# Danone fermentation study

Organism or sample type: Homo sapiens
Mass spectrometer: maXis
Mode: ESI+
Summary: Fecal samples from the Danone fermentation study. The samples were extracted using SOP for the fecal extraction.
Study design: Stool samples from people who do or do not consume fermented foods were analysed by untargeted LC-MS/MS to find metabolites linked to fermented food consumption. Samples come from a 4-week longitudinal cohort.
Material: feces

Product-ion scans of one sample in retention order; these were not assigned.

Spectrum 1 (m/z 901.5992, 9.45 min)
901.5999 = 100; 899.6225 = 13; 899.2648 = 3; 899.1318 = 10; 880.6075 = 5; 880.2618 = 3; 879.5937 = 5; 879.0988 = 5; 878.5928 = 6; 872.5839 = 3; 430.9143 = 6; 362.9231 = 2; 226.9509 = 10; 158.9616 = 4.

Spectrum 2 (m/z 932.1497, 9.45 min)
932.1458 = 100; 930.6290 = 34; 930.1302 = 4; 929.6464 = 5; 905.2912 = 4; 903.6403 = 4; 902.6010 = 13; 902.0980 = 10; 901.6063 = 18; 422.8834 = 4; 352.9007 = 5; 226.9493 = 32; 184.8899 = 5; 158.9634 = 7.

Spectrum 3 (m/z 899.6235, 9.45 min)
899.6162 = 57; 881.2861 = 35; 880.6010 = 27; 880.2811 = 22; 880.1001 = 21; 879.6078 = 44; 879.1005 = 82; 878.5968 = 60; 855.5721 = 18; 849.5956 = 18; 430.9206 = 38; 226.9508 = 100; 90.9739 = 19; 87.0408 = 24.

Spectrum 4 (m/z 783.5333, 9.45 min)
783.5291 = 100; 781.5338 = 32; 781.2021 = 11; 780.5160 = 10; 779.5395 = 13; 764.8453 = 11; 764.5175 = 11; 753.2486 = 10; 733.4936 = 9; 724.8675 = 8; 639.2765 = 8; 380.2644 = 9; 226.9511 = 31; 218.9137 = 8.

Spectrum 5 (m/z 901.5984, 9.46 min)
901.5983 = 100; 899.9376 = 3; 899.6250 = 10; 899.2775 = 2; 899.1237 = 7; 898.9453 = 2; 880.9506 = 2; 880.6249 = 2; 879.5967 = 4; 879.0964 = 7; 878.5977 = 5; 430.9138 = 5; 362.9195 = 2; 226.9518 = 6.

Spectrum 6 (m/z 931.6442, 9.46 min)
931.6418 = 100; 929.6651 = 4; 902.6129 = 12; 902.0989 = 10; 901.5989 = 25; 879.6041 = 4; 694.8364 = 5; 430.9095 = 3; 352.8035 = 4; 313.2025 = 3; 252.8753 = 4; 226.9527 = 13; 186.1164 = 3; 158.9626 = 7.

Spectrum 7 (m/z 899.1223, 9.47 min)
899.1204 = 81; 897.6193 = 23; 895.6145 = 22; 880.9503 = 24; 880.6119 = 38; 880.1002 = 31; 879.5867 = 55; 879.0876 = 63; 878.5940 = 100; 849.5701 = 25; 842.2440 = 19; 226.9511 = 67; 90.9748 = 17; 87.0446 = 26.

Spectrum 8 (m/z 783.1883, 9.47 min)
783.1861 = 100; 781.6500 = 11; 781.5098 = 12; 781.1971 = 12; 780.5097 = 26; 779.8988 = 14; 779.5113 = 21; 765.5196 = 11; 764.5125 = 11; 764.1958 = 22; 739.5185 = 12; 226.9505 = 30; 216.9211 = 14; 99.0833 = 13.

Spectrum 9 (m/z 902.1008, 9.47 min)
902.1000 = 100; 900.1269 = 4; 899.6145 = 8; 899.1196 = 7; 898.9313 = 2; 880.6252 = 2; 880.0880 = 2; 879.6122 = 4; 879.1003 = 10; 878.5995 = 8; 430.9085 = 2; 226.9509 = 5; 158.9658 = 2; 87.0424 = 3.

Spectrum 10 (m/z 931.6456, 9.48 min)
931.6423 = 100; 929.6697 = 5; 929.6124 = 2; 929.1601 = 5; 903.5985 = 2; 903.1016 = 4; 902.6087 = 5; 902.0981 = 14; 901.5966 = 14; 844.5641 = 2; 352.8943 = 2; 226.9519 = 11; 158.9639 = 3; 117.0919 = 2.

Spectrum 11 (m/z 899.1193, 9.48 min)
899.1174 = 53; 880.9290 = 13; 880.6113 = 16; 880.0966 = 25; 879.5939 = 30; 879.0887 = 49; 878.5938 = 100; 850.0770 = 21; 849.5772 = 14; 430.9133 = 19; 226.9507 = 40; 200.9500 = 12; 158.9660 = 14; 87.0440 = 22.

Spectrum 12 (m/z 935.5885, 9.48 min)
933.6530 = 8; 933.1475 = 23; 932.6466 = 60; 932.5496 = 4; 932.1483 = 100; 931.6445 = 77; 931.1357 = 6; 903.1158 = 5; 902.5997 = 10; 902.0953 = 17; 901.5980 = 18; 879.0967 = 3; 362.9264 = 4; 226.9496 = 13.

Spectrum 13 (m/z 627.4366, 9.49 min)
625.4149 = 16; 506.3433 = 16; 490.4000 = 18; 352.8987 = 20; 352.8088 = 19; 329.1916 = 17; 305.8701 = 17; 267.1713 = 17; 264.1820 = 17; 226.9510 = 100; 184.8901 = 19; 175.1344 = 30; 158.9650 = 20; 90.9754 = 26.

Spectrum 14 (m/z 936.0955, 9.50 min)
933.6533 = 13; 933.1469 = 31; 932.6492 = 61; 932.1483 = 100; 931.6458 = 37; 903.1006 = 5; 902.6061 = 16; 902.0998 = 26; 901.5950 = 25; 878.6059 = 5; 430.9152 = 7; 362.9217 = 4; 227.9550 = 5; 226.9506 = 17.

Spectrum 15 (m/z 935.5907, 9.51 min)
933.6571 = 11; 933.1498 = 27; 932.6464 = 69; 932.1473 = 98; 931.6452 = 100; 931.5329 = 4; 931.1451 = 7; 903.0902 = 4; 902.6072 = 12; 902.0969 = 21; 901.5973 = 18; 879.0875 = 3; 362.9291 = 5; 226.9496 = 7.

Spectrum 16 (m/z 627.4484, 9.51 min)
625.8939 = 27; 625.4067 = 42; 609.0647 = 35; 593.9404 = 22; 505.3256 = 19; 380.2551 = 30; 226.9467 = 100; 206.1408 = 23; 184.8854 = 20; 175.1317 = 19; 158.9643 = 51; 117.0918 = 39; 102.1024 = 24; 90.9758 = 29.

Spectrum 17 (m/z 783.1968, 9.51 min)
783.1872 = 100; 781.5314 = 24; 781.2050 = 16; 780.5018 = 8; 779.5211 = 34; 765.1854 = 9; 764.5334 = 6; 764.2083 = 6; 764.1645 = 10; 735.4792 = 7; 311.9379 = 6; 226.9515 = 25; 218.1126 = 6; 90.9723 = 6.

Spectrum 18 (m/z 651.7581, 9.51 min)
649.4403 = 21; 648.7686 = 16; 648.5488 = 11; 648.4430 = 20; 629.4416 = 28; 629.0978 = 74; 629.0122 = 12; 628.7562 = 93; 338.0977 = 15; 337.1006 = 100; 243.9453 = 12; 226.9482 = 22; 158.9602 = 29; 90.9750 = 11.

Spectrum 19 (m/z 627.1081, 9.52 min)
625.3265 = 29; 623.9860 = 25; 621.4254 = 40; 248.1586 = 25; 244.1447 = 21; 233.1723 = 37; 228.8127 = 29; 226.9487 = 100; 215.1451 = 37; 203.1365 = 20; 186.1223 = 20; 158.9640 = 62; 117.0903 = 19; 90.9755 = 26.

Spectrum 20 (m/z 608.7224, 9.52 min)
608.7303 = 100; 606.5229 = 36; 606.3339 = 14; 605.5117 = 30; 605.4312 = 19; 469.9297 = 14; 441.8819 = 14; 440.9453 = 15; 439.8792 = 17; 336.9249 = 20; 323.2488 = 14; 226.9481 = 20; 200.9544 = 36; 158.9622 = 29.

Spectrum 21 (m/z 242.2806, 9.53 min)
242.2824 = 100; 172.9761 = 4; 159.1204 = 5; 133.9730 = 5; 107.9636 = 11; 90.9759 = 8; 85.1000 = 7.

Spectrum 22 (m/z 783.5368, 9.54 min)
783.5352 = 100; 781.5356 = 16; 781.2075 = 10; 780.5090 = 8; 779.5003 = 7; 767.8583 = 6; 764.5126 = 9; 764.1807 = 11; 712.4251 = 5; 362.9253 = 8; 296.1937 = 9; 229.1516 = 6; 226.9513 = 13; 99.0793 = 8.

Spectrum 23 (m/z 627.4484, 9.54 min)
621.4266 = 37; 594.6323 = 18; 430.2909 = 20; 371.2458 = 22; 352.8897 = 21; 305.8778 = 17; 286.8566 = 16; 284.8090 = 20; 244.1666 = 20; 226.9499 = 100; 216.9163 = 28; 158.9650 = 28; 117.0909 = 16; 81.0310 = 28.

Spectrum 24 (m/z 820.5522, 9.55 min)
820.5554 = 100; 818.5815 = 17; 818.0762 = 10; 816.5621 = 14; 816.0587 = 7; 798.0555 = 13; 797.5452 = 11; 791.5418 = 8; 785.5251 = 9; 488.8636 = 8; 379.9119 = 15; 243.9418 = 11; 226.9501 = 18; 216.9219 = 11.

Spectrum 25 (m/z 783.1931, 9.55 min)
783.1949 = 100; 781.5374 = 25; 781.2195 = 9; 780.5716 = 6; 780.5113 = 10; 779.5546 = 10; 764.5383 = 7; 763.5015 = 11; 699.4594 = 7; 284.8236 = 8; 226.9513 = 25; 158.9640 = 11; 101.0758 = 6; 90.9752 = 7.

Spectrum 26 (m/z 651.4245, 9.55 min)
648.4546 = 39; 648.3839 = 27; 648.0890 = 27; 629.7672 = 37; 629.4278 = 68; 629.0939 = 59; 628.7617 = 64; 628.4086 = 14; 447.9056 = 18; 338.1060 = 51; 337.1039 = 100; 276.9504 = 19; 253.8870 = 16; 226.9464 = 22.

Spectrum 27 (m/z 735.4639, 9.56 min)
735.4586 = 42; 733.4882 = 31; 732.4937 = 9; 689.4860 = 9; 689.4429 = 15; 498.8918 = 10; 431.9290 = 8; 430.9091 = 29; 420.8802 = 10; 362.9117 = 8; 342.2655 = 8; 294.9365 = 9; 226.9503 = 100; 158.9631 = 42.

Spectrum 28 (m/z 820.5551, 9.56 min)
820.5601 = 100; 818.5732 = 8; 818.0750 = 8; 816.5570 = 8; 816.0642 = 6; 798.0604 = 12; 724.7600 = 6; 637.7722 = 6; 630.2875 = 6; 515.8948 = 8; 447.9003 = 9; 311.9333 = 7; 243.9445 = 5; 226.9498 = 28.

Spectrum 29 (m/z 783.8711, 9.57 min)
783.8724 = 100; 782.2222 = 16; 781.8748 = 22; 781.5403 = 12; 781.2200 = 11; 780.5054 = 9; 764.2258 = 11; 371.2469 = 9; 311.9261 = 7; 226.9523 = 33; 158.9651 = 10; 117.0921 = 9; 90.9768 = 8; 87.0464 = 12.

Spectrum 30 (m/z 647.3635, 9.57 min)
647.3679 = 100; 643.8100 = 9; 629.4251 = 13; 629.0963 = 58; 628.7606 = 14; 628.4064 = 8; 446.8052 = 9; 429.7698 = 8; 338.0863 = 10; 337.1045 = 41; 252.8739 = 8; 226.9500 = 15; 133.0304 = 8; 90.9772 = 15.

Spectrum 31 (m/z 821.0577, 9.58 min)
821.0609 = 100; 818.5828 = 15; 818.0847 = 17; 798.5533 = 5; 798.0562 = 4; 797.5550 = 5; 768.5300 = 7; 566.8937 = 6; 515.8937 = 5; 488.8837 = 4; 337.1062 = 4; 226.9516 = 13; 158.9572 = 5; 157.1231 = 5.

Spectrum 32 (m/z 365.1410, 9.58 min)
365.1380 = 100; 363.2585 = 1; 309.1867 = 2; 298.9801 = 1; 252.8729 = 1; 243.0876 = 2; 227.9536 = 2; 226.9534 = 19; 203.0515 = 2; 160.9700 = 2; 159.9680 = 2; 158.9639 = 15; 117.0881 = 1; 90.9773 = 15.

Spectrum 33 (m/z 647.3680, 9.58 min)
647.3770 = 100; 645.5701 = 10; 629.4390 = 19; 629.1017 = 30; 628.7638 = 24; 498.9088 = 15; 489.4057 = 9; 442.9150 = 9; 338.0958 = 11; 337.1067 = 80; 311.9293 = 11; 305.8904 = 9; 226.9483 = 18; 158.9601 = 18.

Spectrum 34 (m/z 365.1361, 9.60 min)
365.1379 = 100; 363.2412 = 2; 363.1771 = 1; 363.1169 = 1; 252.8751 = 2; 243.1044 = 2; 227.9697 = 1; 226.9515 = 15; 222.9784 = 1; 184.8857 = 1; 159.9684 = 1; 158.9639 = 11; 120.9862 = 1; 90.9771 = 10.

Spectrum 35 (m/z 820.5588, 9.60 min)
820.5598 = 100; 818.5920 = 10; 818.5338 = 3; 818.0831 = 4; 798.5636 = 5; 798.0610 = 13; 797.5576 = 13; 787.0305 = 3; 786.0217 = 5; 785.5202 = 5; 515.8929 = 5; 430.9161 = 5; 352.8978 = 4; 226.9505 = 13.

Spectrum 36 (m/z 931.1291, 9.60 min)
931.1262 = 100; 929.1654 = 8; 928.6406 = 4; 928.1744 = 3; 928.1462 = 3; 909.1391 = 4; 908.1255 = 7; 907.6226 = 5; 901.5947 = 3; 362.9277 = 3; 226.9527 = 9; 216.9251 = 3; 213.1072 = 3; 90.9772 = 3.

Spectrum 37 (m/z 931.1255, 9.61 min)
931.1266 = 100; 929.1703 = 9; 928.6642 = 6; 928.1512 = 4; 909.1238 = 3; 908.6233 = 7; 908.1179 = 13; 907.6114 = 8; 902.1069 = 3; 430.9169 = 3; 362.9294 = 4; 226.9515 = 10; 216.9232 = 4; 87.0425 = 4.

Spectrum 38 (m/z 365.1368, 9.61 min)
365.1377 = 100; 363.2715 = 2; 359.7279 = 1; 314.0802 = 2; 298.9708 = 2; 252.8699 = 1; 227.9537 = 2; 226.9524 = 22; 226.8945 = 1; 163.0378 = 1; 162.0219 = 1; 158.9639 = 17; 128.1107 = 1; 90.9773 = 23.

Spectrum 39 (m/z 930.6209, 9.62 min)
930.6209 = 100; 928.6368 = 7; 928.1378 = 7; 927.6042 = 1; 909.6360 = 1; 908.6171 = 3; 908.1244 = 5; 907.6179 = 6; 901.6089 = 2; 879.1110 = 1; 760.8286 = 1; 226.9537 = 6; 158.9667 = 1; 87.0456 = 2.

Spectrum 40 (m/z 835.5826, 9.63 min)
835.5823 = 100; 833.9737 = 5; 833.5778 = 5; 814.5638 = 4; 784.5450 = 5; 783.5411 = 6; 702.8721 = 4; 566.8842 = 8; 498.8884 = 8; 430.9157 = 15; 362.9233 = 26; 322.7127 = 4; 226.9517 = 45; 158.9636 = 13.

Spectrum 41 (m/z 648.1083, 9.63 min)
648.1091 = 100; 646.4167 = 15; 631.8581 = 5; 629.0857 = 5; 628.7426 = 7; 628.0820 = 9; 611.8898 = 5; 607.9515 = 5; 574.0585 = 4; 337.1014 = 22; 305.8672 = 5; 267.1796 = 4; 184.8805 = 4; 175.9398 = 4.

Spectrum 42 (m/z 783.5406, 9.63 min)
783.5334 = 100; 781.8800 = 7; 781.5361 = 13; 779.5143 = 6; 764.5392 = 5; 763.5186 = 4; 734.1213 = 4; 660.3453 = 4; 487.3150 = 4; 265.9642 = 4; 226.9534 = 18; 184.8874 = 5; 158.9621 = 9; 87.0460 = 8.

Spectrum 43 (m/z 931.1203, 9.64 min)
931.1214 = 100; 929.1512 = 5; 928.6389 = 7; 928.1413 = 8; 908.6215 = 4; 908.1163 = 10; 907.6129 = 8; 902.1150 = 2; 901.6107 = 1; 879.1046 = 1; 878.5934 = 1; 362.9318 = 1; 226.9518 = 3; 87.0450 = 4.

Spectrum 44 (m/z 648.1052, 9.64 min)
648.1105 = 100; 646.4275 = 11; 645.4320 = 4; 629.0936 = 8; 628.7483 = 16; 628.4183 = 6; 628.0744 = 6; 466.7915 = 4; 430.9140 = 4; 338.1023 = 6; 337.1028 = 26; 226.9504 = 7; 158.9602 = 4; 90.9787 = 6.

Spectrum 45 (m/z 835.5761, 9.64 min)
835.5814 = 100; 833.5891 = 11; 783.5374 = 7; 783.1981 = 5; 782.8510 = 8; 702.8664 = 10; 566.8817 = 9; 498.9120 = 8; 496.8297 = 5; 496.3445 = 5; 430.9134 = 14; 362.9281 = 15; 226.9519 = 68; 158.9639 = 17.

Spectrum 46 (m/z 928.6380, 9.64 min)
928.6450 = 96; 909.1237 = 31; 908.6162 = 29; 908.1188 = 100; 907.6130 = 85; 879.5777 = 16; 879.0967 = 14; 878.5928 = 13; 792.6006 = 21; 226.9511 = 66; 216.9229 = 29; 203.1253 = 14; 90.9776 = 13; 87.0442 = 48.

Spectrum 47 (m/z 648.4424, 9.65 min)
648.4447 = 100; 646.4209 = 9; 646.1145 = 2; 629.0964 = 8; 628.7476 = 5; 628.4077 = 2; 628.0729 = 8; 447.8984 = 2; 338.1018 = 3; 337.1060 = 17; 243.9421 = 3; 226.9493 = 6; 216.9203 = 4; 215.1376 = 3.

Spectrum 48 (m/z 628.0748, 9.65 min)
628.0796 = 100; 625.9139 = 6; 625.4238 = 9; 624.6268 = 7; 613.0751 = 6; 429.2828 = 5; 294.9400 = 6; 228.7685 = 5; 226.9513 = 28; 216.9243 = 6; 158.9645 = 19; 117.0910 = 7; 90.9778 = 6; 87.0402 = 7.

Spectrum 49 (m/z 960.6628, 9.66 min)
960.6628 = 100; 958.2045 = 10; 956.5826 = 9; 932.1324 = 16; 931.6132 = 11; 931.1170 = 39; 930.6229 = 50; 908.1313 = 15; 864.5746 = 6; 430.9147 = 10; 362.9226 = 13; 226.9531 = 22; 175.1322 = 7; 115.0749 = 8.

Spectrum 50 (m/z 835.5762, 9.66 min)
835.5805 = 100; 833.5917 = 8; 784.2017 = 7; 783.1771 = 6; 757.0112 = 5; 702.8624 = 8; 566.8913 = 7; 498.9018 = 9; 430.9102 = 15; 362.9280 = 17; 226.9503 = 69; 158.9619 = 12; 117.0885 = 6; 90.9773 = 9.

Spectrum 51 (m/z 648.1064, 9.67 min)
648.1083 = 100; 646.4236 = 9; 628.7552 = 3; 628.4036 = 4; 628.0693 = 4; 585.1550 = 2; 352.9012 = 2; 338.1082 = 5; 337.1029 = 21; 331.2075 = 2; 243.9475 = 2; 226.9552 = 5; 175.1305 = 2; 117.0955 = 3.

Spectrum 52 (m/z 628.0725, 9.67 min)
628.0775 = 100; 626.4138 = 11; 626.3150 = 6; 625.8968 = 7; 625.2938 = 5; 612.7550 = 7; 420.9052 = 5; 294.9418 = 7; 252.8740 = 5; 226.9547 = 20; 200.9510 = 6; 158.9648 = 20; 90.9777 = 9; 87.0426 = 8.

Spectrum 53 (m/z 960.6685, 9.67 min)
960.6648 = 100; 958.2024 = 7; 932.5924 = 4; 932.1254 = 6; 931.6226 = 18; 931.1132 = 33; 930.9434 = 4; 930.6270 = 26; 907.6114 = 5; 556.8776 = 5; 362.9279 = 6; 337.1032 = 5; 284.8131 = 5; 226.9501 = 21.

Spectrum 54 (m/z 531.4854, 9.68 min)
531.4882 = 100; 529.4238 = 3; 227.9549 = 5; 226.9510 = 90; 162.9988 = 3; 158.9638 = 30; 90.9760 = 15.

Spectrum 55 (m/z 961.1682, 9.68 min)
961.1685 = 100; 959.6506 = 14; 958.6960 = 6; 958.1982 = 6; 937.1239 = 4; 932.1304 = 4; 931.6200 = 13; 931.1162 = 19; 930.6224 = 21; 908.1077 = 3; 352.8913 = 4; 337.1024 = 4; 226.9514 = 19; 158.9593 = 6.

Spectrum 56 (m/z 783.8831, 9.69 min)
783.8761 = 100; 782.2077 = 11; 781.8812 = 7; 781.5471 = 14; 781.2015 = 6; 780.5626 = 5; 763.8544 = 5; 739.2515 = 4; 656.3634 = 4; 566.8893 = 5; 226.9490 = 23; 158.9651 = 10; 117.0878 = 7; 87.0431 = 7.

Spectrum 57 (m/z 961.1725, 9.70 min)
961.1697 = 100; 959.1740 = 5; 958.6933 = 6; 958.1981 = 7; 957.1882 = 3; 932.1318 = 6; 931.6298 = 15; 931.1268 = 16; 930.6265 = 21; 907.6376 = 3; 362.9219 = 3; 226.9503 = 13; 216.9230 = 3; 158.9649 = 5.

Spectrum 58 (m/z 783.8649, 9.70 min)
783.8756 = 100; 782.2075 = 9; 782.0599 = 4; 781.8904 = 7; 764.8608 = 4; 764.1889 = 4; 743.7324 = 4; 583.8946 = 4; 430.9130 = 4; 362.9274 = 4; 325.2194 = 4; 243.9486 = 4; 226.9524 = 13; 200.1268 = 4.

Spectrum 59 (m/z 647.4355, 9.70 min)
647.4382 = 100; 645.3997 = 10; 641.1382 = 9; 632.9348 = 7; 626.3098 = 8; 496.3365 = 7; 447.2944 = 9; 389.2563 = 9; 337.1044 = 36; 274.2008 = 9; 229.1567 = 8; 226.9484 = 16; 216.9222 = 10; 175.1319 = 11.

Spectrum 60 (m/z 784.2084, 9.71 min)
784.2092 = 100; 782.5374 = 7; 782.2121 = 10; 781.8804 = 6; 781.5367 = 8; 781.2046 = 5; 780.5266 = 4; 762.5154 = 4; 430.9155 = 5; 362.9228 = 5; 354.8893 = 4; 226.9520 = 16; 158.9629 = 8; 117.0904 = 4.

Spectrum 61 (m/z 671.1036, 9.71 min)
669.4327 = 100; 667.4492 = 18; 649.4489 = 16; 649.0784 = 15; 648.7798 = 62; 648.4424 = 50; 648.1033 = 58; 362.9249 = 9; 295.9468 = 10; 230.9253 = 8; 226.9525 = 29; 200.9522 = 10; 158.9598 = 10; 90.9818 = 15.

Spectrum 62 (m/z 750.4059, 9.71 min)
748.5014 = 17; 747.4915 = 41; 712.3788 = 19; 711.3818 = 49; 710.3751 = 46; 709.3760 = 100; 695.3511 = 14; 693.3585 = 37; 447.8907 = 16; 430.8399 = 17; 226.9508 = 50; 216.9199 = 16; 158.9606 = 18; 87.0429 = 18.

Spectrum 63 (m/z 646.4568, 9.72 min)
641.4543 = 27; 605.1669 = 30; 594.4668 = 35; 578.9641 = 32; 555.3763 = 37; 543.6176 = 32; 408.7635 = 27; 337.0977 = 100; 314.2023 = 43; 273.1906 = 45; 226.9536 = 27; 186.1191 = 27.

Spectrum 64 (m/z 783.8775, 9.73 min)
783.8724 = 100; 782.2170 = 5; 782.0153 = 6; 781.8777 = 10; 781.2080 = 3; 776.5407 = 5; 771.1072 = 3; 764.1885 = 4; 763.8375 = 5; 641.4244 = 4; 325.2169 = 4; 230.1478 = 3; 226.9443 = 10; 158.9633 = 3.

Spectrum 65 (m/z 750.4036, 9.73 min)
748.4871 = 11; 747.4715 = 18; 712.3796 = 17; 711.3716 = 48; 710.3803 = 40; 709.3793 = 100; 703.5242 = 6; 695.3343 = 7; 693.3444 = 23; 447.9042 = 11; 379.9247 = 5; 363.1637 = 6; 226.9491 = 29; 158.9625 = 6.

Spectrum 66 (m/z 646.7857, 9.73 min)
603.5853 = 24; 569.4882 = 23; 447.2886 = 34; 337.1018 = 63; 331.2233 = 23; 273.6961 = 38; 247.8257 = 78; 244.1643 = 23; 233.1679 = 27; 226.9478 = 100; 184.8904 = 33; 158.9643 = 29; 117.0783 = 27.

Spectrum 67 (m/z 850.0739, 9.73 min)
850.0817 = 100; 848.5656 = 14; 847.6062 = 15; 847.1090 = 17; 827.0577 = 11; 826.5655 = 13; 815.0391 = 17; 814.5291 = 19; 792.1922 = 14; 461.2532 = 10; 447.8907 = 11; 430.9114 = 14; 226.9519 = 48; 216.9245 = 14.

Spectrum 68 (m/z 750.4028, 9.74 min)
747.4892 = 8; 729.5111 = 3; 713.3916 = 7; 712.3824 = 28; 711.3751 = 43; 710.3815 = 44; 709.3784 = 100; 709.3024 = 6; 694.3470 = 5; 693.3505 = 12; 379.9088 = 4; 331.1560 = 3; 243.9430 = 3; 226.9516 = 17.

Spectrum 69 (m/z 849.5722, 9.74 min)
849.5661 = 100; 847.5898 = 10; 847.2343 = 6; 847.0928 = 8; 845.5741 = 10; 827.0601 = 8; 823.5724 = 5; 815.5469 = 6; 814.5438 = 6; 806.8882 = 5; 362.9172 = 7; 242.9291 = 5; 226.9495 = 38; 158.9634 = 5.

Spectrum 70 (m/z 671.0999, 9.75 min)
669.4258 = 96; 669.3491 = 19; 668.5329 = 12; 668.1031 = 13; 667.7913 = 13; 667.4468 = 16; 649.1101 = 29; 648.7763 = 81; 648.4404 = 74; 648.1038 = 100; 647.7557 = 13; 640.9167 = 13; 362.9223 = 15; 226.9512 = 20.

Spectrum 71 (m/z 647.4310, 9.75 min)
647.4276 = 100; 643.5378 = 11; 641.2913 = 8; 505.3383 = 8; 438.2770 = 8; 371.2280 = 8; 337.1043 = 41; 320.8545 = 8; 306.2059 = 10; 267.1718 = 12; 226.9549 = 13; 158.9604 = 11; 117.0866 = 14; 81.0314 = 7.

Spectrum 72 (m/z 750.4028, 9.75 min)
748.4887 = 7; 713.3956 = 5; 712.3766 = 24; 711.3789 = 50; 710.3798 = 39; 710.3082 = 4; 709.3779 = 100; 696.3411 = 5; 695.3479 = 7; 694.3602 = 4; 693.3362 = 10; 489.1541 = 4; 447.8940 = 4; 158.9622 = 4.

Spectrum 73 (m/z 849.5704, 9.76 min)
849.5690 = 100; 847.5914 = 16; 845.5808 = 16; 845.0617 = 11; 841.7089 = 7; 827.0672 = 18; 826.5484 = 16; 824.6602 = 7; 814.5259 = 12; 783.5515 = 10; 430.9125 = 9; 242.9214 = 10; 226.9493 = 34; 158.9657 = 9.

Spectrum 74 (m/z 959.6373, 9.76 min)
959.6378 = 100; 957.6729 = 10; 957.1709 = 5; 937.6329 = 5; 937.1312 = 6; 936.6308 = 9; 931.1210 = 7; 930.6127 = 10; 913.6162 = 5; 294.9346 = 6; 226.9508 = 23; 203.1238 = 6; 184.8839 = 8; 87.0425 = 7.

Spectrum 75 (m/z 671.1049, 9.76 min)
669.4258 = 74; 669.3530 = 10; 668.1231 = 12; 667.7830 = 20; 667.4103 = 10; 649.1188 = 34; 648.7681 = 42; 648.4384 = 58; 648.1018 = 100; 647.7605 = 15; 362.9241 = 10; 286.9966 = 10; 226.9527 = 23; 158.9640 = 12.

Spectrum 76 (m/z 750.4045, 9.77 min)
748.5002 = 5; 747.4946 = 8; 725.1339 = 4; 712.3794 = 20; 711.3757 = 55; 710.3766 = 40; 709.3754 = 100; 695.3423 = 6; 694.3497 = 3; 693.3416 = 12; 333.0685 = 3; 226.9492 = 11.

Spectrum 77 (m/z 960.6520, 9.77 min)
960.6571 = 100; 958.6956 = 3; 958.6338 = 2; 957.9681 = 2; 957.6422 = 2; 957.1614 = 3; 937.6315 = 3; 937.1422 = 4; 936.6393 = 4; 931.6180 = 2; 930.6180 = 2; 430.9049 = 3; 226.9492 = 9; 87.0424 = 2.

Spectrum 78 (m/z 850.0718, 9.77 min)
850.0717 = 100; 848.0910 = 4; 847.5712 = 4; 847.2425 = 5; 847.0876 = 5; 844.7394 = 4; 827.5801 = 7; 826.5657 = 8; 820.5376 = 4; 815.0410 = 5; 798.0956 = 5; 659.4537 = 4; 226.9509 = 36; 158.9646 = 9.

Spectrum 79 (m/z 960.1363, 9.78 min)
960.1357 = 100; 958.1760 = 8; 957.6597 = 5; 957.1586 = 8; 938.1370 = 3; 937.6349 = 4; 937.1439 = 6; 936.6243 = 8; 255.1594 = 2; 243.9401 = 2; 226.9483 = 10; 203.1258 = 2; 186.1280 = 2; 158.9640 = 3.

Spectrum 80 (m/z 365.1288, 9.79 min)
365.1329 = 100; 363.2363 = 4; 324.3613 = 1; 305.1147 = 1; 298.0150 = 2; 237.0716 = 1; 227.9557 = 2; 226.9504 = 27; 184.8892 = 2; 162.9916 = 2; 158.9622 = 21; 92.9793 = 1; 91.9809 = 1; 90.9750 = 28.

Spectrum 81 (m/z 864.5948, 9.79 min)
864.5871 = 100; 862.5999 = 15; 861.5917 = 17; 861.2812 = 12; 861.2379 = 22; 860.9142 = 45; 860.8187 = 10; 860.5787 = 49; 860.2525 = 21; 841.9118 = 11; 430.9041 = 12; 252.8781 = 11; 226.9488 = 89; 216.9204 = 11.

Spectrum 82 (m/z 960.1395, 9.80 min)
960.1416 = 100; 958.1703 = 7; 957.6609 = 9; 957.1679 = 5; 955.6610 = 2; 937.6389 = 4; 937.1351 = 7; 936.6302 = 6; 931.1222 = 2; 908.6207 = 1; 907.5856 = 2; 226.9512 = 7; 158.9614 = 3; 87.0438 = 2.

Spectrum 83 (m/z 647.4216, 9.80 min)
647.4239 = 100; 645.4736 = 4; 643.8990 = 4; 621.4160 = 6; 600.4604 = 4; 487.3206 = 5; 447.3054 = 5; 341.1890 = 6; 337.1059 = 24; 331.2073 = 6; 286.8516 = 6; 267.1773 = 5; 226.9492 = 9; 157.1104 = 4.

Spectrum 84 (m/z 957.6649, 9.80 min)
957.6594 = 91; 955.1752 = 21; 938.1515 = 28; 937.6412 = 80; 937.1453 = 66; 936.6422 = 100; 930.6055 = 22; 908.1183 = 20; 362.9208 = 27; 355.2536 = 24; 226.9496 = 78; 216.9218 = 47; 203.1267 = 22; 87.0428 = 56.

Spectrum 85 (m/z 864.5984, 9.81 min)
864.5975 = 100; 861.9712 = 11; 861.5773 = 23; 861.2438 = 42; 860.9142 = 32; 860.5896 = 35; 841.9203 = 12; 817.5704 = 10; 362.9296 = 12; 226.9504 = 91; 218.9221 = 13; 216.9199 = 9; 184.8868 = 11; 158.9622 = 19.

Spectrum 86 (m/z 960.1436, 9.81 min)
960.1436 = 100; 958.1714 = 7; 958.0969 = 1; 957.6696 = 7; 957.1610 = 6; 937.6276 = 4; 937.1406 = 6; 936.6397 = 7; 931.1115 = 2; 930.6117 = 2; 907.6301 = 2; 505.3355 = 1; 226.9514 = 5; 87.0441 = 1.

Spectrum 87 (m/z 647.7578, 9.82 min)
647.7581 = 100; 646.1122 = 4; 640.7905 = 3; 632.0861 = 7; 603.3101 = 4; 505.3380 = 4; 438.2888 = 3; 337.1010 = 16; 287.1551 = 4; 226.9508 = 6; 99.0799 = 3; 90.9729 = 4; 87.0430 = 3; 81.0309 = 3.

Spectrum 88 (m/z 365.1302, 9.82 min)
365.1357 = 100; 363.2475 = 3; 264.1970 = 2; 244.0933 = 1; 243.0965 = 4; 230.9920 = 2; 227.9582 = 2; 226.9512 = 32; 184.8891 = 1; 165.0196 = 1; 158.9648 = 22; 95.9549 = 1; 90.9765 = 33; 90.9561 = 2.

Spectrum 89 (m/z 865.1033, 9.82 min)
865.1007 = 100; 863.5775 = 17; 862.6399 = 11; 862.2708 = 16; 861.6088 = 12; 861.2475 = 22; 860.9249 = 18; 860.5903 = 8; 841.5795 = 8; 430.9277 = 9; 430.9148 = 9; 226.9501 = 69; 158.9636 = 13; 90.9777 = 9.

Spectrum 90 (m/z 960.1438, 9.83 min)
960.1442 = 100; 958.1669 = 3; 957.6661 = 8; 957.1625 = 3; 938.1368 = 3; 937.9678 = 1; 937.6390 = 6; 937.1444 = 6; 936.6346 = 7; 930.6175 = 1; 907.6225 = 2; 226.9519 = 4; 203.1237 = 1; 87.0436 = 3.

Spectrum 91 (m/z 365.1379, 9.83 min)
365.1346 = 100; 363.2484 = 1; 362.2460 = 1; 252.8750 = 1; 228.9586 = 1; 227.9533 = 1; 226.9515 = 22; 197.9222 = 1; 195.1960 = 1; 184.8878 = 1; 158.9637 = 22; 158.9289 = 1; 91.9795 = 1; 90.9768 = 9.
